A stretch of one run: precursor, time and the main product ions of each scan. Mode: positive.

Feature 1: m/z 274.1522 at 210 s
104.0054 3.2
106.0391 5.4
149.9890 9.4
189.9880 2.7
225.0217 2.3
228.0381 10.8
229.0401 3.0
233.0237 2.3
256.1491 2.2
274.1519 100.0

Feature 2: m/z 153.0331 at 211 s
111.0050 8.7
111.0405 11.7
113.9146 11.7
122.0318 16.5
123.0351 8.7
124.0381 9.1
128.9614 9.1
131.9173 41.6
135.0301 37.2
153.0308 100.0

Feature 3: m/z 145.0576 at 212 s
84.9202 7.4
89.0190 72.7
97.0198 9.9
97.0576 7.1
103.0274 12.0
107.0233 10.6
121.0311 8.6
121.9129 8.6
121.9653 6.5
145.0581 100.0

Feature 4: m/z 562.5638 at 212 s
101.0269 30.4
118.0324 51.3
120.0253 35.8
170.0414 25.5
199.0229 23.4
217.0397 32.1
227.0001 26.5
326.0261 22.7
344.0270 100.0
500.0233 26.2

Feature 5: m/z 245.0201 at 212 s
84.9229 23.8
98.0167 12.5
118.0331 88.3
120.0225 41.0
127.0533 22.7
132.0422 12.9
145.0122 18.4
154.0052 15.6
201.0551 24.2
245.0193 100.0

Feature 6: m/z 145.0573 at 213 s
75.0096 17.7
84.9221 12.0
89.0193 65.9
98.9977 7.6
102.9244 14.5
103.0292 30.6
109.0546 8.3
118.0133 11.1
121.9106 11.5
145.0566 100.0

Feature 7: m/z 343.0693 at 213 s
86.0566 72.9
116.0172 20.7
118.0346 100.0
132.0435 46.4
184.0515 19.3
198.0602 47.5
214.0394 19.0
229.0495 15.3
236.9901 25.4
298.0835 17.6

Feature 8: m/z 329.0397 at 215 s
93.9879 4.0
119.9904 2.5
148.0085 57.1
149.0127 2.3
185.0882 2.1
208.0043 48.8
209.0061 3.6
213.0589 1.9
322.9563 2.1
329.0400 100.0

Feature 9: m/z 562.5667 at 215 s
118.0332 65.6
171.0736 54.0
199.0568 51.3
217.0358 66.1
227.0024 79.9
229.0290 50.9
229.0535 50.0
249.0486 100.0
292.0353 70.1
344.0292 95.6

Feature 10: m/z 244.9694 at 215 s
86.0579 2.6
118.0287 1.6
120.0283 3.7
124.0287 1.3
129.9966 1.2
154.0061 1.7
170.9024 1.2
205.0245 1.5
227.0265 1.4
244.9689 100.0

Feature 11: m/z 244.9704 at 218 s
98.0186 3.8
120.0284 8.4
124.0288 3.6
148.9539 2.7
154.0089 4.6
184.9747 3.6
209.0057 2.7
221.0517 3.5
230.0132 3.0
244.9698 100.0

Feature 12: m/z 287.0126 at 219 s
86.0582 6.9
110.0193 7.9
116.0197 20.9
156.0018 3.4
198.9978 4.4
223.0522 5.1
242.0422 3.9
244.9759 18.2
251.0418 7.9
287.0121 100.0

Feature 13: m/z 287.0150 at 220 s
110.0205 15.7
116.0202 18.9
130.0128 8.0
187.0135 7.1
214.0349 10.1
244.9734 15.3
251.0367 17.0
269.0705 6.9
272.9604 9.2
287.0143 100.0

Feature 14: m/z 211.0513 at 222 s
86.0578 12.2
98.0166 3.7
125.9295 2.1
132.8582 1.6
138.0691 2.3
152.9997 2.0
154.0036 2.2
163.0537 1.6
183.0691 12.1
211.0524 100.0

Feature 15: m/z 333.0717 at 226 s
120.0287 8.4
130.0079 6.3
145.9961 10.1
159.0238 26.7
174.0532 18.2
187.9896 45.2
205.0098 24.6
206.0086 7.7
220.0371 100.0
221.0408 10.6

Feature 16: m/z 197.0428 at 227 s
98.0170 4.0
100.0319 3.6
124.0577 5.1
125.9093 3.1
126.0204 3.3
141.0761 3.8
154.0058 4.9
169.0617 11.3
193.9995 6.0
197.0424 100.0

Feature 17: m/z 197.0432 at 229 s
98.0170 9.7
124.0606 10.8
154.0091 12.2
154.0958 7.5
155.0107 6.4
169.0623 12.0
169.0868 7.6
180.0307 5.6
183.9948 5.3
197.0429 100.0

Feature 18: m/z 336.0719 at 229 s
91.0088 4.2
118.9975 7.9
122.9905 11.3
136.0166 100.0
137.0134 4.5
155.0794 5.0
164.9844 36.7
165.9856 8.4
182.0020 75.4
183.0037 7.0

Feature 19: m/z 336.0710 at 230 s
118.9982 4.9
122.9910 16.4
136.0169 76.3
164.9841 21.2
165.9851 8.8
181.9559 5.1
182.0033 100.0
183.0050 12.8
190.9218 4.4
269.9987 4.5

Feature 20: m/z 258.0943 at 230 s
86.0574 35.2
127.0545 17.5
128.0569 7.7
132.0446 100.0
133.0493 11.6
136.0193 6.1
146.9825 4.0
212.1040 4.4
233.8245 3.9
258.0954 5.4

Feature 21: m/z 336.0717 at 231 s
84.9268 12.3
118.0152 12.3
119.0001 14.0
136.0184 90.1
155.0765 11.9
164.9836 66.3
171.0428 11.9
182.0019 100.0
201.0359 23.0
234.0008 11.5

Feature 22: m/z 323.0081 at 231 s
102.0095 8.1
179.0058 8.4
196.0293 7.8
197.0484 7.8
249.8654 9.8
302.9291 7.8
302.9972 11.2
314.0640 11.5
317.9587 8.1
323.0049 100.0

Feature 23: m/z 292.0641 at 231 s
103.0111 5.5
108.0072 3.7
120.0290 87.1
121.0068 3.6
121.0315 7.6
127.0570 10.6
148.9570 4.1
166.0142 100.0
167.0162 11.3
292.0679 4.7

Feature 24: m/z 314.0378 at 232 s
93.0324 7.3
158.9581 7.8
203.0283 6.5
203.9739 9.9
254.7992 6.2
268.9587 11.2
270.9691 18.5
271.9211 6.2
288.9766 16.7
314.0377 100.0

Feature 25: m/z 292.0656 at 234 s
107.0028 5.0
120.0293 72.2
121.0319 9.0
121.0485 4.2
127.0575 13.0
148.9960 8.0
154.9580 4.2
166.0146 100.0
194.0661 4.7
274.0092 4.7

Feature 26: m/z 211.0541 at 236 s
86.0573 15.2
98.0183 1.9
114.0419 4.8
138.0686 2.6
161.8848 1.8
171.0403 1.8
181.9199 1.3
183.0698 10.1
197.9504 1.3
211.0542 100.0

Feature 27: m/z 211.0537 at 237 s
86.0582 11.7
98.0181 9.4
114.0409 3.1
138.0499 2.8
138.0680 5.0
153.9863 4.0
165.0305 2.4
169.9932 2.5
183.0710 7.8
211.0547 100.0

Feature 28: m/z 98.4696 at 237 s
77.9662 15.0
86.9514 12.4
86.9665 62.0
87.0361 9.4
87.9855 11.1
95.9676 100.0

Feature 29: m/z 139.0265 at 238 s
82.0203 13.4
84.9937 9.4
85.0462 8.8
96.0289 7.8
109.0279 23.1
116.9222 11.7
121.0241 17.3
124.0552 5.9
129.9261 11.4
139.0263 100.0

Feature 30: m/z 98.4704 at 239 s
85.9615 9.8
86.9669 49.5
87.9670 19.3
95.9681 100.0

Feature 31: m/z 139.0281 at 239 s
94.0234 6.8
95.0251 6.2
99.0136 7.4
99.9050 5.9
108.0219 11.3
110.0476 6.8
119.8942 4.5
119.9949 7.1
121.0224 15.1
139.0287 100.0

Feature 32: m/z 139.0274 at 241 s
96.0284 6.4
97.9519 7.0
97.9717 10.3
98.9400 15.5
108.0192 6.4
109.0291 5.8
116.8736 6.4
121.0264 16.1
122.0238 9.1
139.0284 100.0

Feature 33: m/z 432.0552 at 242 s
107.0411 17.5
119.0353 100.0
120.0355 5.9
128.9987 13.6
135.0235 47.5
136.0262 6.2
147.0057 6.3
281.0199 11.0
415.0349 11.0
416.0444 3.7

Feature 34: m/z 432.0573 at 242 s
105.0270 4.5
107.0370 8.6
110.0243 5.0
119.0356 100.0
120.0390 10.1
128.9968 5.0
135.0215 31.3
147.0030 12.2
358.4141 4.7
415.0379 11.4

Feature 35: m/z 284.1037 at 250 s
86.0601 76.6
93.0293 14.7
119.9324 14.7
129.0203 15.6
132.0484 100.0
133.0504 17.0
135.0607 25.2
200.8479 11.9
238.1119 28.0
241.0920 15.1

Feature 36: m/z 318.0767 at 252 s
99.9512 6.9
120.0305 79.6
121.0344 13.5
148.9936 10.4
166.0174 100.0
167.0139 11.7
236.9873 7.8
252.0092 6.9
254.8882 13.0
272.0349 8.5

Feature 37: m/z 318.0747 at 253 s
93.0305 10.8
104.0093 5.3
107.0441 7.8
120.0299 66.2
121.0347 18.2
135.0643 7.5
166.0186 100.0
167.0197 10.7
201.0036 6.9
252.0138 6.5

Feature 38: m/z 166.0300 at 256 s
84.9241 63.6
109.0071 10.2
116.9272 10.6
120.0321 30.9
124.0368 100.0
125.0256 10.6
130.9946 10.6
147.0347 25.0
148.0385 11.9
166.0311 44.9

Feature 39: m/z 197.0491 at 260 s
98.0206 16.3
113.0233 3.7
114.9217 2.9
124.0619 3.5
141.0819 7.3
154.0116 6.8
169.0574 4.0
173.0733 3.5
191.0441 3.0
197.0493 100.0

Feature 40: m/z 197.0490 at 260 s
110.0267 2.4
124.0582 2.5
149.0159 2.1
154.0113 8.3
155.0644 4.9
169.0688 10.7
173.0653 10.4
185.9535 2.1
191.0697 3.1
197.0507 100.0

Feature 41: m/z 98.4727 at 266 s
86.9690 100.0
95.9711 75.8
96.9711 13.5

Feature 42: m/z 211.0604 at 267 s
86.0627 4.9
98.0213 7.9
114.0454 6.2
115.9591 2.1
125.9375 2.1
138.0714 6.7
168.8829 2.0
183.0795 10.6
195.0345 2.5
211.0601 100.0

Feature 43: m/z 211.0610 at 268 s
86.0631 21.6
87.0681 2.7
98.0226 14.2
114.0377 2.1
138.0738 5.2
153.0522 2.5
154.0124 4.9
168.0157 2.1
183.0767 9.2
211.0618 100.0

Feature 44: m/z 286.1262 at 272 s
86.0627 73.2
110.0291 7.6
116.0216 12.3
132.0228 11.4
132.0499 100.0
133.0539 8.5
172.0182 6.6
193.8401 7.0
212.8448 7.0
239.1106 6.6

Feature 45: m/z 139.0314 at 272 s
80.0171 9.9
81.9789 9.9
94.0315 14.5
108.0310 11.2
109.0349 12.8
110.0158 12.8
121.0252 19.0
122.0234 11.6
139.0339 100.0

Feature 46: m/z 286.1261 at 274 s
81.0387 9.9
85.0681 5.2
86.0620 80.4
95.0313 4.8
114.9542 4.2
115.0438 4.1
116.0255 5.4
132.0507 100.0
155.0884 10.7
158.9827 3.9

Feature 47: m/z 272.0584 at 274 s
106.0489 11.3
115.0098 10.2
152.0064 12.7
156.0173 10.5
157.0265 81.1
158.0346 35.3
168.0126 12.4
210.8237 10.5
213.0254 10.2
272.0588 100.0

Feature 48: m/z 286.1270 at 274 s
74.9044 11.4
86.0649 31.8
110.0279 32.6
116.0243 18.8
132.0505 100.0
137.0874 14.3
156.9581 13.1
223.0652 15.1
245.9968 14.3
251.0481 20.4

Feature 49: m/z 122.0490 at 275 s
79.0264 6.2
103.0119 7.7
105.0286 100.0
106.0304 6.8
122.0490 31.2

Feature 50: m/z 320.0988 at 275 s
85.0684 5.4
95.0492 4.5
120.0339 81.4
121.0365 4.6
155.0840 10.3
166.0215 100.0
167.0247 3.8

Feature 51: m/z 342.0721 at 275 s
99.0181 11.6
118.0448 12.1
127.0349 17.4
157.0760 11.6
174.0617 12.5
181.0054 10.7
229.0699 10.7
240.0761 11.6
311.0666 10.7
342.0736 100.0

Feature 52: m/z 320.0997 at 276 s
85.0723 3.7
120.0340 90.6
121.0373 4.0
130.9965 5.4
155.0803 14.3
165.9854 3.8
166.0221 100.0
167.0270 9.4
274.1114 3.9

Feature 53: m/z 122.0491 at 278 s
105.0294 100.0
106.0332 8.3
122.0506 10.4

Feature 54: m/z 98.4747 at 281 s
83.9722 11.0
86.9734 43.8
87.0600 13.2
88.9705 18.3
95.9729 100.0
96.9694 12.8

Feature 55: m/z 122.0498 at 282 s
79.0246 10.5
103.0129 5.1
105.0299 100.0
122.0495 19.5

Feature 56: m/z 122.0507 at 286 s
105.0304 100.0
106.0352 5.0
122.0509 31.3

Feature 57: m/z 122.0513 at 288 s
79.0273 6.0
103.0127 3.1
105.0309 100.0
106.0343 7.4
122.0514 26.9

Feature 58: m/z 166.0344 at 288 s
84.9226 8.7
91.0359 9.8
99.0433 7.8
102.9320 20.9
107.0680 10.9
111.0473 8.1
124.0408 70.9
125.0291 14.2
138.0404 8.7
166.0355 100.0

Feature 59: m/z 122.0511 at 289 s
105.0314 100.0
106.0345 8.1
122.0523 20.1

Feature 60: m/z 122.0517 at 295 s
105.0321 100.0
106.0344 4.9
122.0520 28.0

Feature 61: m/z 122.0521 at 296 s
79.0241 5.7
105.0316 100.0
106.0330 5.3
122.0514 19.7

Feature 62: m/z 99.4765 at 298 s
87.9735 16.1
90.9112 5.3
92.9133 6.0
95.9709 8.4
96.9745 100.0
96.9920 18.6
97.9725 21.1

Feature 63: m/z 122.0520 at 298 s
105.0317 100.0
106.0350 5.5
122.0522 19.5

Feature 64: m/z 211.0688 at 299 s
84.9371 4.0
86.0649 16.3
98.0063 3.1
98.0252 11.9
138.0781 4.0
150.9782 4.0
155.1043 5.1
183.0794 5.1
184.0901 4.3
211.0682 100.0

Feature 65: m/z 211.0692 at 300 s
86.0662 13.7
87.0653 3.8
98.0225 10.4
139.0832 3.8
152.0189 3.6
154.0193 13.7
183.0820 6.7
194.0943 3.8
199.0513 3.9
211.0696 100.0

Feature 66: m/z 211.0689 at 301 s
86.0643 11.3
98.0051 2.4
98.0243 2.3
114.0505 5.7
125.9403 1.7
127.0313 1.7
151.0529 2.0
183.0936 3.5
186.9835 3.8
211.0690 100.0

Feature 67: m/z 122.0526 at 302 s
103.0155 6.5
105.0322 100.0
106.0336 7.2
122.0533 27.0

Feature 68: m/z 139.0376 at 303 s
80.9176 8.6
96.0511 10.0
97.9561 8.6
114.9164 6.2
114.9943 5.5
116.9300 8.6
120.9505 7.2
121.0363 14.4
122.0374 8.2
139.0370 100.0

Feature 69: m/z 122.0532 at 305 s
103.0171 3.9
105.0041 3.1
105.0328 100.0
106.0359 10.1
122.0532 23.5

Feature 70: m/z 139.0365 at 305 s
80.9184 6.9
83.0152 7.6
94.0312 6.9
97.9567 7.3
98.9490 6.9
108.0281 8.0
109.0356 6.2
121.0301 20.5
134.0158 7.6
139.0358 100.0

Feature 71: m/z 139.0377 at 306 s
96.0166 14.4
98.0236 10.4
98.9466 18.0
109.0328 8.1
109.0415 9.9
110.0319 15.3
116.9283 6.8
121.0343 32.4
135.9547 8.1
139.0363 100.0

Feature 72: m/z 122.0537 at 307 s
79.0283 3.2
105.0333 100.0
106.0375 5.0
122.0548 34.0

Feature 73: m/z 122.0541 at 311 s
79.0271 4.7
105.0330 100.0
122.0551 26.0

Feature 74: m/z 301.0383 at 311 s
97.0666 11.3
115.9690 9.1
170.9449 7.5
179.9538 7.5
190.9389 7.5
209.8191 8.1
211.8198 7.5
241.2280 9.1
252.0430 7.5
301.0374 100.0

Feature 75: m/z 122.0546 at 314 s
104.9984 3.6
105.0344 100.0
122.0547 25.7

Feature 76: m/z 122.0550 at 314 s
105.0334 100.0
106.0369 7.3
122.0538 24.4

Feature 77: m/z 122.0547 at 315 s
87.9914 3.2
103.0209 7.0
105.0344 100.0
106.0378 10.3
122.0539 22.5

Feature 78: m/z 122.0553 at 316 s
79.0253 4.0
105.0339 100.0
106.0368 3.4
122.0539 13.8

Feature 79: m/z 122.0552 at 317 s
105.0345 100.0
122.0546 25.4

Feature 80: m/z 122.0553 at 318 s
103.0203 3.3
105.0340 100.0
106.0356 4.9
122.0556 25.0

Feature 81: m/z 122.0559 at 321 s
79.0272 3.0
105.0348 100.0
106.0394 3.9
122.0571 31.2

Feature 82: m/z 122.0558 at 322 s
105.0352 100.0
106.0364 9.1
116.9365 3.3
122.0554 21.9

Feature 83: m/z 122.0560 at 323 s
79.0285 3.2
105.0344 100.0
106.0389 7.5
122.0545 11.8

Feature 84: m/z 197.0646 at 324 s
98.0245 8.2
124.0717 7.5
125.9249 4.2
137.0146 4.2
137.0314 5.5
154.0226 16.8
167.0267 4.2
176.9066 5.0
179.0775 6.1
197.0640 100.0

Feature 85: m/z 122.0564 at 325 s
79.0284 6.2
82.0389 3.2
88.9787 4.5
104.0591 3.1
105.0362 100.0
106.0409 6.7
122.0536 12.9

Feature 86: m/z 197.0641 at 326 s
96.0577 3.8
98.0280 9.0
124.0584 5.8
124.0779 6.6
153.0836 4.0
154.0235 5.6
169.0833 10.3
174.9167 5.5
183.9111 3.7
197.0632 100.0

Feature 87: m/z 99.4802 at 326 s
88.9718 19.5
94.9150 19.5
96.9629 18.6
96.9781 100.0

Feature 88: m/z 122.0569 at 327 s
79.0276 6.9
105.0358 100.0
122.0557 40.0

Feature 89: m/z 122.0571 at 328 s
77.0132 3.9
79.0280 3.7
105.0099 3.2
105.0360 100.0
106.0449 5.8
122.0563 25.2

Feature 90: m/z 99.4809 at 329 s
87.9778 17.8
96.9781 100.0
96.9991 22.3
97.9763 22.3

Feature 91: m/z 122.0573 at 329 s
103.0214 3.6
105.0359 100.0
106.0387 3.7
122.0564 21.9

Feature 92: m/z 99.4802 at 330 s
87.9786 65.7
96.9792 100.0

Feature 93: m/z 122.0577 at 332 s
103.0219 3.5
105.0365 100.0
122.0576 16.0

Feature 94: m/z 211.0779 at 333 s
86.0682 13.3
86.9530 1.9
98.0287 7.7
114.0587 7.7
127.0455 2.1
138.0860 3.1
154.0264 4.9
155.1011 4.7
183.0900 6.5
211.0775 100.0

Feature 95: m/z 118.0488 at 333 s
76.9083 5.9
94.9125 12.1
114.9288 6.6
118.0477 100.0

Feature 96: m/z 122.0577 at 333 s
103.0208 3.4
105.0361 100.0
122.0576 21.8

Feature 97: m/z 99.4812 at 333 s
84.9127 24.7
87.9767 53.9
92.9185 15.6
95.9775 12.3
96.9791 100.0

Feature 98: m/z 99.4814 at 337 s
86.9787 73.4
87.9785 100.0
88.0411 10.6
88.9943 43.4
96.9773 51.3
96.9966 29.2
97.9740 42.5

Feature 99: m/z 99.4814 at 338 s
86.9779 10.6
87.9754 19.0
88.9747 9.9
89.9841 11.7
96.9787 100.0
96.9958 23.4

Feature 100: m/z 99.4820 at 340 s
86.9746 12.5
87.9784 6.5
87.9926 9.8
96.9544 13.1
96.9801 100.0
97.9802 16.1

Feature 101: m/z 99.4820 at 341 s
74.9129 14.6
87.9795 22.2
93.9717 17.2
96.9815 100.0
96.9985 13.8
97.9647 20.1

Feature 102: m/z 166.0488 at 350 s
84.9308 8.6
115.9297 11.5
120.0454 21.7
124.0483 39.1
125.0339 19.7
126.0618 9.2
138.0603 9.5
148.0414 9.5
150.0243 8.9
166.0467 100.0

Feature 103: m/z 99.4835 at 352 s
78.9729 16.6
87.9783 62.9
88.9743 22.5
92.9761 22.5
95.9804 17.9
96.9811 100.0

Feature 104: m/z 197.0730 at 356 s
125.0731 3.8
126.0377 5.6
135.0345 3.5
141.0989 4.6
154.0316 10.0
155.0331 5.0
163.0136 2.9
169.0858 6.9
173.8952 3.3
197.0721 100.0

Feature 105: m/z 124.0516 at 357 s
102.9187 3.0
106.0427 14.3
107.0253 1.5
115.9274 2.3
116.9415 1.2
124.0524 100.0

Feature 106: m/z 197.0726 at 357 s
95.0614 11.0
98.0295 15.9
139.0490 12.1
141.0972 12.1
145.9214 8.7
153.0230 17.8
154.0336 15.1
169.0843 19.7
170.0848 12.9
197.0742 100.0

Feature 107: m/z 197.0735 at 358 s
101.0411 7.0
101.0552 4.9
124.0828 5.1
126.0170 5.1
142.9582 5.9
154.0309 13.1
169.0873 21.1
172.9314 10.4
192.8496 7.6
197.0730 100.0

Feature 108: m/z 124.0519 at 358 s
74.9171 3.0
83.0392 2.1
84.0208 1.8
102.9347 2.0
106.0430 9.3
106.0604 2.9
107.0244 1.5
115.9332 1.3
124.0520 100.0

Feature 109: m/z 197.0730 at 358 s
81.0456 10.3
98.0313 18.2
124.0790 15.3
125.0855 8.2
140.9178 14.0
152.0479 10.8
153.0235 8.7
154.0316 12.6
169.0882 12.9
197.0735 100.0

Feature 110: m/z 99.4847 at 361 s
78.9770 23.3
87.9805 50.0
96.9832 100.0
97.0007 21.3
97.9796 17.3

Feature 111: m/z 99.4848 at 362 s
95.9789 15.5
96.9820 100.0
96.9991 31.6
97.0278 14.8

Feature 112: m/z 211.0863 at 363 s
84.0617 4.3
86.0721 19.0
98.0489 4.3
114.0605 5.3
138.0874 4.5
154.0344 3.4
155.1117 5.1
183.0965 9.5
184.1032 6.9
211.0853 100.0

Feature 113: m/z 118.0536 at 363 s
76.9101 6.9
94.9168 5.1
95.9157 5.8
96.9719 4.4
112.9214 4.4
118.0540 100.0

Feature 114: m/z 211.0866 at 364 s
86.0709 12.6
98.0323 9.8
110.0350 2.8
114.0601 3.5
138.0899 3.3
141.0298 2.8
155.1194 2.9
183.1007 10.6
194.0669 4.8
211.0857 100.0

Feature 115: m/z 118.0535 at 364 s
76.9111 6.9
93.9853 5.8
94.9181 14.6
111.9508 4.3
112.9906 1.8
118.0531 100.0

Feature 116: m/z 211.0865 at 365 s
84.9365 2.9
86.0722 22.7
98.0337 4.7
114.0693 4.9
153.0232 2.7
154.0299 9.3
183.1043 12.0
193.0698 3.1
197.0443 3.4
211.0866 100.0

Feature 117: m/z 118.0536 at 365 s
76.9126 8.5
84.9835 6.4
94.9178 4.4
96.9812 6.7
105.0157 6.2
112.9268 7.7
118.0537 100.0

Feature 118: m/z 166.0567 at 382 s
84.0245 12.0
84.9364 14.3
121.0503 9.4
122.0542 7.0
124.0282 8.8
124.0544 81.6
125.0402 17.8
139.0552 8.2
150.0108 5.6
166.0576 100.0

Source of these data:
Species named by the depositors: Escherichia coli
MS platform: maXis 4G
Run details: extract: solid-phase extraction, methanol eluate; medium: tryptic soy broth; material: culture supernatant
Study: AMG Bloom Attack
Tags: bacteria, cultures, bloom
Accession: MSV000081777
